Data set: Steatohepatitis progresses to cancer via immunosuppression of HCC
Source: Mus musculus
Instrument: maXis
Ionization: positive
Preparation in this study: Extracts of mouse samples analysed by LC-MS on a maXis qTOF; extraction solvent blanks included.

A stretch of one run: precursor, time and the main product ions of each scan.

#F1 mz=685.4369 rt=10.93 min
169.026/4, 170.999/4, 264.276/4, 317.238/3, 368.232/4, 420.988/4, 496.270/4, 678.804/3, 683.497/10, 685.436/100

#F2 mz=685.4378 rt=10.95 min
272.235/3, 445.158/3, 469.368/3, 538.834/3, 543.413/3, 681.568/3, 682.409/4, 683.448/6, 683.497/5, 685.436/100

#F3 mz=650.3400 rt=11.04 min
144.067/39, 186.077/62, 204.086/93, 264.272/84, 279.003/60, 366.145/73, 367.146/45, 647.461/96, 648.481/43, 650.341/100

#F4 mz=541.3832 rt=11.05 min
229.133/6, 234.127/6, 275.168/6, 300.289/9, 307.220/6, 523.385/10, 523.434/6, 539.374/16, 539.880/6, 541.389/100

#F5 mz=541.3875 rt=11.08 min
149.132/6, 168.141/7, 177.102/5, 251.205/5, 258.173/6, 287.151/8, 539.309/6, 539.363/19, 539.417/8, 541.385/100

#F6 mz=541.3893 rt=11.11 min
207.083/6, 234.128/7, 266.280/6, 282.282/6, 291.199/9, 300.301/7, 428.724/6, 521.423/7, 539.372/23, 541.387/100

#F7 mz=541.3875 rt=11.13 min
117.070/9, 191.113/10, 231.103/9, 297.021/9, 423.175/9, 447.228/9, 455.251/9, 538.444/12, 539.376/27, 541.384/100

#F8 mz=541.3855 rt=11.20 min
191.105/7, 233.122/3, 262.149/3, 290.184/4, 503.422/3, 523.371/4, 527.363/4, 539.372/7, 539.403/5, 541.388/100

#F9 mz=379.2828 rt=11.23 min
197.087/4, 217.075/4, 266.254/4, 276.876/4, 307.313/4, 362.276/4, 373.309/5, 377.228/8, 377.268/73, 379.285/100

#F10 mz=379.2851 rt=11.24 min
85.008/10, 130.088/8, 163.150/10, 247.062/7, 293.205/7, 364.372/10, 377.268/100, 377.307/10, 377.728/8, 379.283/91

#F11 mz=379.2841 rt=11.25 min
191.152/6, 256.872/5, 267.096/4, 270.238/5, 286.181/4, 337.307/10, 361.299/3, 377.266/92, 377.311/4, 379.284/100

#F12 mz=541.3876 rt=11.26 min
147.884/4, 219.137/2, 261.150/3, 262.148/2, 290.191/3, 302.221/2, 503.408/3, 504.416/2, 539.364/9, 541.388/100

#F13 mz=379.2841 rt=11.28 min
155.031/4, 157.014/4, 182.097/3, 337.300/9, 339.024/6, 339.153/3, 359.331/6, 377.235/8, 377.269/65, 379.282/100

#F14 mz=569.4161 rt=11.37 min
101.068/5, 137.101/6, 238.041/5, 262.148/5, 263.170/5, 346.256/13, 387.686/9, 566.390/6, 567.401/31, 569.416/100

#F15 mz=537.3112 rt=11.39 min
121.106/4, 175.112/3, 282.279/4, 287.017/3, 389.340/4, 471.254/3, 522.414/6, 535.321/3, 535.377/5, 537.312/100

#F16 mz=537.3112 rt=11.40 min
80.023/4, 282.279/10, 291.192/5, 308.270/4, 368.238/5, 501.356/5, 519.424/6, 520.409/5, 535.405/9, 537.312/100

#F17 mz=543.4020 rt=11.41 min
156.138/6, 179.070/6, 262.154/8, 291.195/5, 301.215/5, 302.226/6, 318.209/5, 540.369/8, 541.389/100, 543.403/84

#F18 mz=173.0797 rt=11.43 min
105.030/7, 130.066/5, 146.066/9, 146.989/9, 153.958/7, 173.080/100

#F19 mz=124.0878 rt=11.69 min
83.059/2, 124.088/100

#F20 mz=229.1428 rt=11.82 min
84.045/8, 97.094/7, 120.983/9, 144.000/9, 146.960/9, 187.985/10, 211.128/8, 212.081/8, 212.117/9, 229.142/100

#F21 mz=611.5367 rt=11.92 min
115.086/14, 195.116/7, 294.277/7, 369.321/7, 370.330/7, 575.470/8, 608.469/8, 609.345/7, 609.478/11, 611.540/100

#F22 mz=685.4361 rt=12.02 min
108.088/3, 125.001/4, 157.120/3, 184.075/21, 209.124/3, 219.055/3, 681.517/3, 682.362/5, 683.525/9, 685.435/100

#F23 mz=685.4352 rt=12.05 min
184.076/19, 203.131/3, 287.176/3, 305.247/3, 345.235/4, 400.258/3, 647.459/5, 683.509/13, 683.572/3, 685.433/100

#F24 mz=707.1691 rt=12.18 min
184.075/16, 223.067/12, 233.186/12, 285.018/11, 357.077/12, 373.104/17, 431.087/12, 705.488/12, 705.536/13, 707.166/100

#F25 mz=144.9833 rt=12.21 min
85.041/24, 99.050/18, 103.048/10, 115.956/6, 121.966/100, 123.964/6, 144.985/73

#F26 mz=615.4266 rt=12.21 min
81.074/8, 201.029/8, 279.238/9, 333.148/8, 335.154/9, 337.171/17, 457.239/8, 613.395/12, 613.451/17, 615.422/100

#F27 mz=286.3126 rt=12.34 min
116.966/11, 117.958/10, 184.898/11, 230.900/11, 234.885/15, 257.255/29, 261.895/34, 275.172/12, 279.908/12, 286.315/100

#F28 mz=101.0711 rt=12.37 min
100.075/15, 100.511/10, 101.070/100

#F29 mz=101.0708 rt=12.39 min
100.038/3, 100.080/21, 101.072/100

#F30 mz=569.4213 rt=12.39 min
164.920/9, 176.084/6, 191.107/12, 199.119/6, 294.270/8, 302.240/5, 348.285/7, 470.269/6, 567.415/12, 569.417/100
